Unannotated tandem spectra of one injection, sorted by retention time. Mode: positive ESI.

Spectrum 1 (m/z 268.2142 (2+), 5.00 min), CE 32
58.066	24
72.044	29
84.045	24
84.081	61
98.097	23
112.112	56
119.599	45
128.113	83
129.139	30
136.061	24
209.078	100
259.208	20
259.703	28
268.216	40

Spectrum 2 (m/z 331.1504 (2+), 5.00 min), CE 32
72.081	41
84.044	21
90.056	56
110.072	100
136.076	36
186.124	37
188.129	67
225.018	44
238.039	31
243.027	23
313.047	23
340.142	30
349.071	30
358.152	35

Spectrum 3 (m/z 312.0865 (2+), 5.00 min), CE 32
84.081	4
91.054	4
120.081	12
129.102	5
130.066	6
132.081	7
136.076	4
145.074	12
174.091	6
212.107	3
248.128	38
266.138	6
276.123	51
294.134	100

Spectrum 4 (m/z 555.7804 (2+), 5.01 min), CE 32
84.044	38
84.081	39
86.096	36
101.071	24
110.071	100
129.102	48
156.077	33
186.124	62
187.145	33
201.123	27
214.119	23
243.105	19
555.776	65
897.446	24

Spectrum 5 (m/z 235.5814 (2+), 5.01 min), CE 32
86.096	18
120.080	10
178.068	33
187.073	100
187.574	12
190.569	8
199.570	13
206.061	8
207.031	28
207.112	7
225.018	8
235.581	35
243.028	10
355.134	8

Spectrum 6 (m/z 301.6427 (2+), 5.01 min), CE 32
72.081	31
84.045	3
86.096	66
136.063	4
137.063	5
154.050	2
158.117	11
185.165	100
189.124	16
213.113	2
213.160	63
283.051	4
304.163	3

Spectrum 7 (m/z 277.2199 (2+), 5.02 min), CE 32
84.081	37
86.097	40
110.072	58
112.112	32
128.113	35
129.139	31
146.061	35
156.078	44
188.071	100
218.869	47
231.112	68
235.172	35
249.100	27
267.109	36

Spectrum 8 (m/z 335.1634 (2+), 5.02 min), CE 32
70.065	37
74.060	36
84.080	17
86.095	18
110.072	100
118.050	42
187.106	70
205.082	33
251.150	41
261.060	40
324.162	20
325.415	22
329.915	21
437.239	19

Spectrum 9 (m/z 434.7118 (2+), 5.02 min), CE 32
72.081	37
84.080	21
86.096	52
87.055	19
110.072	87
112.112	18
129.102	21
156.077	43
201.123	55
202.126	19
412.712	80
413.213	26
434.715	100
532.271	31

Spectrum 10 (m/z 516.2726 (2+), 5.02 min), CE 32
72.081	20
84.045	18
84.081	26
86.096	25
101.071	14
110.071	38
129.102	26
159.113	100
187.108	24
187.145	59
270.146	15
555.589	81
784.335	14
832.871	33

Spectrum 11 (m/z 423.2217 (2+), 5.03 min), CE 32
72.081	100
171.149	67
172.152	4
187.108	11
199.144	21
215.102	4
239.151	6
241.130	4
416.176	5
532.274	24
533.278	4
647.301	36
648.303	8
746.367	5

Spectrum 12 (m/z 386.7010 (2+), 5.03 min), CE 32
70.065	9
84.044	8
86.096	9
110.060	8
112.087	6
128.071	10
166.114	7
222.656	9
230.635	10
287.179	16
308.164	42
308.666	10
364.706	100
365.208	31

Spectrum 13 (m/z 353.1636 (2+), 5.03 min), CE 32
56.050	26
72.081	25
74.060	100
84.044	43
90.055	43
110.071	97
205.082	20
209.140	21
237.128	33
284.103	19
301.129	66
308.640	21
353.162	24
402.178	22

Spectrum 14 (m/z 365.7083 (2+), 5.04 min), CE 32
55.055	7
70.065	23
72.081	100
171.149	56
199.144	15
201.123	10
287.132	10
287.680	8
308.666	19
365.710	13
403.231	21
532.274	40
533.277	7
631.339	10

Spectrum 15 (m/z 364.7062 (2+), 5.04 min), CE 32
70.065	46
84.044	8
86.096	11
110.060	8
112.087	8
128.071	10
222.656	9
229.155	8
230.635	10
287.179	15
308.164	43
308.665	9
364.706	100
500.220	8

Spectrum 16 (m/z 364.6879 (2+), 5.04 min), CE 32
70.065	100
84.044	15
86.096	22
87.055	13
110.060	16
112.087	17
128.071	20
222.656	18
229.155	16
230.635	17
287.179	26
308.164	73
308.665	16
500.221	14

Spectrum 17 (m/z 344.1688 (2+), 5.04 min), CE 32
70.065	45
84.044	90
98.096	87
102.055	64
110.058	40
112.087	35
128.071	35
130.050	33
181.134	40
201.123	82
209.129	68
227.139	75
344.169	98
433.204	100

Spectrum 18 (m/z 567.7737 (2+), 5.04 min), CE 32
84.044	8
84.081	7
110.072	12
129.102	8
136.075	6
173.092	8
474.232	11
489.241	13
530.773	22
531.274	10
545.779	100
546.280	46
558.762	9
567.773	8

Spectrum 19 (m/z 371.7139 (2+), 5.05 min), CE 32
70.065	21
72.081	100
86.096	19
110.071	93
127.087	22
156.077	45
186.124	47
201.123	28
350.124	32
359.839	40
371.712	28
400.191	27
449.225	18
449.729	40

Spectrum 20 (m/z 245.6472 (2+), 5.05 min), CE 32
60.081	9
85.028	100
85.065	4
144.102	3
187.097	32

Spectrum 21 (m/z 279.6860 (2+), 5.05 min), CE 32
72.081	15
107.049	15
145.102	12
149.024	31
149.097	13
152.071	38
163.113	13
183.116	12
206.153	27
219.138	31
243.140	12
251.138	16
261.150	35
279.687	100

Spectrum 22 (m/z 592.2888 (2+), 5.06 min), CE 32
110.071	39
127.087	10
141.102	12
169.097	13
186.124	65
214.119	23
539.767	8
540.265	7
583.285	10
583.780	10
592.290	100
756.364	15
871.390	10
970.465	16

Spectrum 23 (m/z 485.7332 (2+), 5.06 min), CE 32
72.081	37
110.071	79
187.108	8
239.151	11
312.166	12
369.680	17
378.686	45
379.186	13
419.214	19
433.212	13
476.728	15
477.229	7
485.733	100
514.261	9

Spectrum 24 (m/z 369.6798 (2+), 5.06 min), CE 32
70.065	18
72.081	22
95.060	35
110.071	62
136.087	65
164.082	22
239.151	54
256.177	46
291.143	63
291.645	16
341.264	14
347.685	100
348.186	29
369.680	21

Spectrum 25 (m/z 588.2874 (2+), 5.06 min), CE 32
112.087	2
126.055	2
129.066	2
153.066	2
171.077	3
175.119	2
222.656	4
287.179	2
522.738	2
531.745	19
532.245	8
579.282	2
588.287	100
685.363	2

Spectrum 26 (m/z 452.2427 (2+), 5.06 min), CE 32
72.081	26
74.060	39
84.044	35
84.081	36
86.096	36
102.055	26
129.102	71
140.070	36
203.103	100
231.097	71
261.155	24
332.197	32
431.259	24
673.386	42

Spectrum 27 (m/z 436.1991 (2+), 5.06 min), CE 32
72.081	7
110.071	84
187.108	17
312.168	7
369.680	32
370.180	10
378.686	19
379.188	5
383.678	16
392.682	8
427.194	20
427.694	8
436.199	100
629.290	10

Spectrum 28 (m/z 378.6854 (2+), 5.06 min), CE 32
70.065	15
72.081	31
84.044	14
84.081	9
110.071	100
156.077	14
239.151	18
312.167	32
312.668	9
326.164	13
335.169	10
369.679	20
378.683	60
514.262	9

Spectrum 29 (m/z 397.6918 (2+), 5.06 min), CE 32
70.065	15
72.081	37
86.096	12
110.071	90
111.074	9
129.103	13
156.077	30
186.124	11
201.123	10
310.150	21
319.151	10
366.698	13
375.697	100
376.200	25

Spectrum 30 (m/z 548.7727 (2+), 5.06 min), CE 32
88.039	8
110.071	35
127.087	18
141.102	24
156.077	39
169.097	22
186.124	100
214.118	30
239.151	7
532.271	6
548.773	40
669.332	10
784.360	9
883.428	14

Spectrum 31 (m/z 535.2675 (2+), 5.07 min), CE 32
84.044	10
84.081	13
86.096	11
110.071	75
129.103	9
171.149	24
187.142	15
239.151	17
256.177	8
378.686	10
482.744	9
526.264	14
535.263	100
871.401	10

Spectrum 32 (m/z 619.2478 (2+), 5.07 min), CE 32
110.072	57
141.102	15
169.097	14
186.123	50
214.119	20
552.737	12
566.729	21
567.227	11
575.729	11
587.750	17
588.250	14
610.243	29
610.735	19
619.248	100

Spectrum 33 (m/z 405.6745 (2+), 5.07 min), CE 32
70.065	43
72.081	62
84.045	69
110.072	96
136.075	74
152.071	36
182.081	57
183.084	53
247.108	31
248.114	54
293.113	38
294.116	100
359.147	31
383.676	68

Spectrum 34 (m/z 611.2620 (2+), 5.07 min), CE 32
86.097	8
110.071	23
129.102	6
186.124	8
331.645	4
340.159	8
351.132	4
361.168	8
558.741	6
573.275	5
602.258	13
602.750	14
603.245	4
611.269	100

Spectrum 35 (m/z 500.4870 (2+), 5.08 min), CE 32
70.065	100
84.044	17
86.097	14
110.072	88
112.087	38
115.087	20
116.071	28
129.101	18
136.076	16
271.150	16
371.201	14
386.178	71
472.231	65
483.190	14

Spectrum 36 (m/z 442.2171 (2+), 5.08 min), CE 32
72.081	60
110.071	53
156.077	46
187.108	11
215.103	6
239.151	8
267.109	5
335.169	65
335.670	17
392.684	5
442.217	100
486.266	8
514.259	7
728.355	4

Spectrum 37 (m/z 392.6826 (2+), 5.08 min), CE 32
72.081	10
110.071	71
112.087	5
156.077	49
187.108	20
239.151	6
241.129	6
335.169	35
335.671	10
369.680	6
392.682	100
486.267	5
601.297	5
629.293	7

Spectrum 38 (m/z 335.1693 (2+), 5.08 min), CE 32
72.081	26
110.072	75
156.077	42
239.151	18
241.130	6
256.176	6
312.167	13
326.164	5
326.660	5
335.170	100
357.225	5
385.219	6
486.268	11
514.263	11

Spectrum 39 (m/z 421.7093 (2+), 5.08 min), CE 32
70.065	100
84.045	17
87.055	23
88.040	11
129.066	24
136.076	17
165.055	12
182.081	33
212.104	11
229.155	38
240.098	24
580.208	8
597.242	12
614.277	22

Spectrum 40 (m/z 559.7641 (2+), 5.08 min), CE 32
110.071	11
156.077	4
186.124	10
214.117	4
378.215	2
426.712	4
450.195	6
482.722	4
491.234	38
491.736	14
532.275	3
551.249	6
559.764	100
669.334	3

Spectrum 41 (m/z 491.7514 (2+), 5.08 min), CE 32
72.081	80
110.071	29
156.077	35
171.149	41
187.107	7
199.144	11
239.151	6
335.170	15
442.217	10
491.752	100
532.272	7
647.300	6
669.333	11
784.360	21

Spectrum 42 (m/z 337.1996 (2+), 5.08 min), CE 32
84.081	7
86.096	11
110.072	56
156.076	19
264.659	6
296.187	6
305.193	20
305.692	6
319.188	15
319.689	7
328.194	100
328.696	33
337.199	42
518.321	6

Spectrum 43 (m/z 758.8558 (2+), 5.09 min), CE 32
110.071	8
127.087	4
141.103	6
156.077	11
169.097	6
186.124	32
214.119	12
442.218	5
532.272	6
548.773	100
549.275	29
669.330	11
784.361	9
883.430	16

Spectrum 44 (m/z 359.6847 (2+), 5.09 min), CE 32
72.081	100
84.044	29
102.055	28
110.071	96
127.087	24
148.060	28
152.070	27
156.077	55
251.138	19
331.498	24
335.169	86
354.833	49
392.682	62
442.217	25

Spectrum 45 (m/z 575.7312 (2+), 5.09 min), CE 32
110.071	53
112.087	18
141.102	19
156.077	34
169.097	17
186.124	73
214.118	26
517.224	16
523.725	28
524.221	18
553.232	33
553.738	17
566.728	20
575.733	100

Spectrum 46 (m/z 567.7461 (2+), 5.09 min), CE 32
110.071	24
156.077	9
186.124	8
331.645	6
340.158	19
361.169	18
361.670	5
490.213	7
490.706	5
499.217	19
499.720	6
558.748	13
559.238	13
567.747	100

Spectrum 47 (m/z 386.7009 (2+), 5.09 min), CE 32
70.065	11
72.081	23
84.045	13
86.096	10
102.055	15
110.072	11
128.070	8
186.124	8
222.656	11
230.636	9
287.178	15
308.165	42
364.707	100
365.211	37

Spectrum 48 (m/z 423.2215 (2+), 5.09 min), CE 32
70.065	100
71.069	18
72.081	21
87.056	27
88.039	13
112.087	8
171.149	14
229.156	20
230.159	15
366.685	20
414.206	9
423.227	53
615.274	10
616.287	15

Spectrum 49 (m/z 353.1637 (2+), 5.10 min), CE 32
70.065	19
72.081	22
74.060	55
84.044	46
86.096	26
90.055	36
110.072	82
129.103	20
237.129	21
296.147	19
301.129	49
353.166	100
400.194	21
402.176	33

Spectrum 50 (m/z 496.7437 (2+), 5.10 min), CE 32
70.065	24
72.081	89
84.081	13
86.096	14
100.076	82
110.071	100
129.102	9
156.077	48
239.152	11
335.170	17
447.210	19
496.743	57
794.342	12
893.415	24

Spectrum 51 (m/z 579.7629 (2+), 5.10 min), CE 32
84.044	12
101.071	14
110.071	65
120.081	21
129.102	11
203.119	11
239.111	10
257.124	11
484.239	12
548.764	21
549.261	14
557.767	100
558.270	47
579.761	15

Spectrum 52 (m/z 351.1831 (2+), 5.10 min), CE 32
70.065	10
84.045	5
86.097	11
112.086	8
115.087	3
166.114	5
175.121	4
222.656	4
287.176	5
294.641	64
295.143	12
321.657	7
351.184	100
432.179	3

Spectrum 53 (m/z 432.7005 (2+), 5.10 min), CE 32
70.065	9
72.081	9
86.096	10
87.055	15
110.072	18
170.045	10
187.072	15
201.123	45
204.098	32
229.117	15
344.146	9
376.159	15
424.188	8
432.700	100

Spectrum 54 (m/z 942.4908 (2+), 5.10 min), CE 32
239.151	9
256.178	4
747.887	4
748.389	3
812.417	2
812.919	3
869.930	3
878.436	3
933.474	4
933.968	6
934.467	3
942.479	100
1009.541	3
1229.646	3

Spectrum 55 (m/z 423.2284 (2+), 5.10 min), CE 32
70.065	100
71.069	19
72.081	12
86.096	9
87.055	24
88.040	13
171.149	7
229.154	22
230.157	15
366.685	8
423.228	34
599.242	8
615.278	9
616.283	13

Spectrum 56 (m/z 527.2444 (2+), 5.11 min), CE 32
84.045	28
84.081	34
86.097	38
101.071	15
110.072	98
112.088	13
129.103	39
136.078	10
156.077	31
201.125	24
302.792	10
441.185	23
527.247	100
741.352	9

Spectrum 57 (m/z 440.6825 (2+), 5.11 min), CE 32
70.065	12
84.044	7
86.097	10
110.072	13
254.125	16
284.068	11
364.118	16
375.139	9
375.630	7
384.141	14
423.164	10
431.677	39
432.171	24
440.683	100

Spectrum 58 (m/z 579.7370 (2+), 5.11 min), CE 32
84.045	14
84.081	13
86.096	13
101.071	16
110.072	74
120.081	20
129.102	12
146.097	11
239.111	11
484.238	13
548.766	21
549.261	13
557.768	100
558.270	52

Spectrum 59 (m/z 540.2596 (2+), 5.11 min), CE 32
84.045	16
84.081	22
86.097	24
88.040	15
98.097	10
110.071	100
129.103	28
156.077	27
199.144	11
496.740	23
529.020	20
529.265	23
529.513	10
540.261	53

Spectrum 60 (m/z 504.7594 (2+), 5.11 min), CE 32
70.065	75
72.081	21
84.045	63
84.081	38
86.096	37
101.071	35
110.072	100
129.102	40
136.077	21
195.088	24
239.152	26
256.177	25
369.262	19
641.294	29

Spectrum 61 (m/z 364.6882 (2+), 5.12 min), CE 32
70.065	100
86.096	7
87.055	20
88.040	12
229.154	29
230.077	6
333.677	6
341.683	8
386.185	11
466.165	7
472.231	6
483.197	11
499.302	6
500.218	30

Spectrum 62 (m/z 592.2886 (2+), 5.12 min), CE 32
84.045	26
84.081	25
86.096	28
110.071	84
129.103	27
141.103	12
169.096	10
186.124	47
214.119	14
583.292	12
592.294	100
756.357	14
871.394	10
970.458	14

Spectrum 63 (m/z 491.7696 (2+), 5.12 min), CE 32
70.065	19
72.081	10
84.081	22
86.096	15
110.071	6
116.071	100
129.102	46
229.155	7
240.134	10
420.240	16
434.239	11
491.766	56
867.469	15
868.480	7

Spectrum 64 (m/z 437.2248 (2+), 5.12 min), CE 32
70.065	9
84.044	14
102.055	8
185.092	23
222.656	10
230.635	7
287.178	14
336.675	43
337.176	11
358.687	9
393.217	100
393.718	33
415.230	51
415.731	17

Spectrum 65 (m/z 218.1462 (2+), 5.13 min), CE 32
55.055	11
84.081	44
86.096	16
138.110	18
139.100	28
140.071	12
146.107	38
147.114	13
153.096	17
160.104	100
183.913	19
200.129	37
205.012	26
218.143	28

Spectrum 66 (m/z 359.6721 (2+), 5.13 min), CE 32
70.065	11
72.081	20
84.045	38
84.081	8
86.096	27
110.072	14
120.081	17
129.102	12
130.050	9
132.102	11
147.076	8
294.640	47
337.178	9
351.182	100

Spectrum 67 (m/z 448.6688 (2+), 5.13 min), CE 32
70.065	16
110.071	16
185.093	7
338.660	28
339.162	9
347.665	11
395.202	10
395.699	8
404.208	100
404.712	38
405.221	9
426.220	33
426.720	12
448.672	12

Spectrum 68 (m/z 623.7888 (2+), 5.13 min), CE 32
86.096	48
101.071	18
110.072	100
129.102	71
131.118	13
136.076	18
273.135	26
301.128	32
565.251	18
605.170	41
718.101	13
718.352	20
718.608	13
745.857	15

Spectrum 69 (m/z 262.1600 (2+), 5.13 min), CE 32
70.066	26
81.481	26
84.044	31
84.081	100
84.960	38
86.096	43
89.256	23
129.103	39
173.080	59
174.900	38
230.644	26
244.147	32
248.903	59
248.962	27

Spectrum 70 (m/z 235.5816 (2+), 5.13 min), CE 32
84.044	11
84.961	9
86.096	14
178.068	36
187.073	100
187.573	13
190.088	12
199.572	17
205.077	11
207.111	8
220.982	11
225.019	11
235.581	44
355.125	8

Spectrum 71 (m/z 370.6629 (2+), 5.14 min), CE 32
72.081	42
84.044	100
84.081	95
101.071	26
110.072	33
129.102	55
130.050	38
147.076	19
156.077	22
186.124	31
358.206	25
363.881	87
364.216	68
364.551	21

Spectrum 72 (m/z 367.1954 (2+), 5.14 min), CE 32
69.405	25
72.081	100
110.071	87
148.834	27
156.076	42
182.135	27
335.164	47
335.666	50
392.681	32
393.187	31
442.718	62

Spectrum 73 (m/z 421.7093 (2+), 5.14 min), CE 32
70.065	100
84.045	11
86.096	8
87.055	23
88.039	16
110.071	25
184.073	9
229.107	8
229.155	39
356.160	7
580.217	8
597.231	9
614.275	28
615.259	10

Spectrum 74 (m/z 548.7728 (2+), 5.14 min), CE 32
110.071	46
127.087	15
141.103	19
156.076	35
169.097	27
186.124	100
201.126	10
214.118	31
239.150	12
532.266	12
548.770	97
669.325	25
784.365	22
883.426	29

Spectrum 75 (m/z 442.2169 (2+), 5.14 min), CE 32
70.065	6
72.081	51
110.072	52
156.077	44
187.109	9
239.151	8
267.111	5
335.169	59
335.670	17
392.682	5
442.217	100
486.264	7
514.260	7
728.352	5

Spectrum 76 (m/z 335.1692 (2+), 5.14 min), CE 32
70.065	20
72.081	30
84.044	13
84.081	9
102.054	12
110.071	100
112.087	10
156.077	50
239.149	21
256.178	9
261.059	38
312.168	11
357.223	11
514.263	11

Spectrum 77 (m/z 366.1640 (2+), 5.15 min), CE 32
70.065	22
72.081	100
84.044	51
102.055	27
110.072	50
154.050	48
156.077	40
186.123	38
235.107	22
335.168	52
354.832	20
392.681	31
433.203	53
442.216	34

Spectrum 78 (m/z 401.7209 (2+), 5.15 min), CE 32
84.044	18
84.081	45
102.055	25
110.071	16
129.102	30
148.060	26
319.189	15
328.194	19
372.216	15
390.227	32
392.716	43
393.215	18
401.721	100
499.290	14

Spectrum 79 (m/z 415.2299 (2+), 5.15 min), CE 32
70.065	8
84.045	12
86.096	7
185.092	20
213.086	6
222.656	9
230.634	7
287.177	14
336.675	41
337.176	10
358.688	9
393.217	100
393.718	31
415.230	54

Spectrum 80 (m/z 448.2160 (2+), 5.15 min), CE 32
70.065	7
84.044	6
84.081	8
110.072	13
185.092	6
338.662	21
347.666	9
360.669	6
395.202	7
395.696	8
404.208	100
404.709	29
426.220	28
426.724	9

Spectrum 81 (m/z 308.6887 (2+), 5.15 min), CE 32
70.065	10
84.081	100
110.072	11
129.102	10
130.086	10
147.113	11
281.674	11
290.678	24
291.181	10
299.684	100
300.185	34
308.688	12
426.274	13
470.266	12

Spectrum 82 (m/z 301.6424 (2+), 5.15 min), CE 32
70.065	37
72.081	50
84.045	93
85.029	62
102.055	42
154.050	74
158.118	35
207.113	36
235.107	43
260.629	25
274.632	24
286.150	32
304.162	100
413.213	61

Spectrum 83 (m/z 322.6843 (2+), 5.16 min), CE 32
84.045	30
84.081	33
86.096	73
102.055	20
110.073	25
129.102	100
132.102	23
215.997	19
218.870	39
258.657	31
277.096	21
277.158	28
308.905	31
322.682	24

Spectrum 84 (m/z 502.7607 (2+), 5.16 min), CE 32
70.065	14
84.044	7
84.081	12
86.096	17
110.071	15
116.071	40
129.102	26
431.232	13
431.733	5
445.228	20
445.730	6
502.760	100
861.456	10
889.442	6

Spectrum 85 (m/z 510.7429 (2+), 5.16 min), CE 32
84.044	40
84.081	32
110.072	63
129.102	24
136.087	81
164.082	100
235.155	29
263.151	64
462.217	17
467.226	92
499.588	21
510.745	84
645.348	35
714.363	18

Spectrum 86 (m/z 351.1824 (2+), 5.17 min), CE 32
70.065	9
84.044	9
86.096	10
112.087	6
120.081	17
166.113	6
175.120	4
222.658	5
223.109	6
287.181	5
294.640	53
295.145	15
321.664	5
351.185	100

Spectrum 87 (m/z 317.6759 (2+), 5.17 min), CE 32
84.045	14
84.081	28
85.029	15
86.097	16
110.072	20
130.051	25
153.041	100
156.077	19
203.628	13
294.674	21
302.784	14
309.205	31
317.678	65
481.328	18

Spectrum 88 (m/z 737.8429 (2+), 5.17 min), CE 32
129.102	6
185.092	18
213.087	8
355.164	3
385.136	4
477.243	5
552.294	7
576.311	8
609.807	6
691.338	7
715.850	100
716.338	47
819.432	4
947.494	4

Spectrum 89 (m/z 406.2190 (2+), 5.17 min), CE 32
86.096	35
88.039	6
110.071	47
141.102	8
156.077	9
156.103	7
183.113	7
201.123	100
202.127	7
229.118	11
266.161	8
284.172	12
406.219	14
583.321	25

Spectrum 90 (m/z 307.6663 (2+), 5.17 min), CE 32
70.065	100
71.069	3
86.097	5
88.039	12
219.607	7
229.156	11
255.109	17
271.155	3
272.135	19
299.150	3
341.157	4
358.183	10
386.178	62
387.181	10

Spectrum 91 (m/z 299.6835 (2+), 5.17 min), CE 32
70.065	15
84.081	100
110.071	16
129.102	11
130.086	11
281.051	54
282.054	18
283.039	28
285.027	14
290.678	28
299.684	88
302.060	21
426.273	17
470.262	12

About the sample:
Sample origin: Homo sapiens
Instrument: Thermo Q Exactive HF-X Orbitrap
Run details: clinical group: low semen quality; material: seminal plasma; birth outcome: Not-live birth; chromatography: Reversed phase; Acquity UPLC HSS T3 C18 (100 x 2.1mm, 1.8um); seminal quality: LSQ
Title: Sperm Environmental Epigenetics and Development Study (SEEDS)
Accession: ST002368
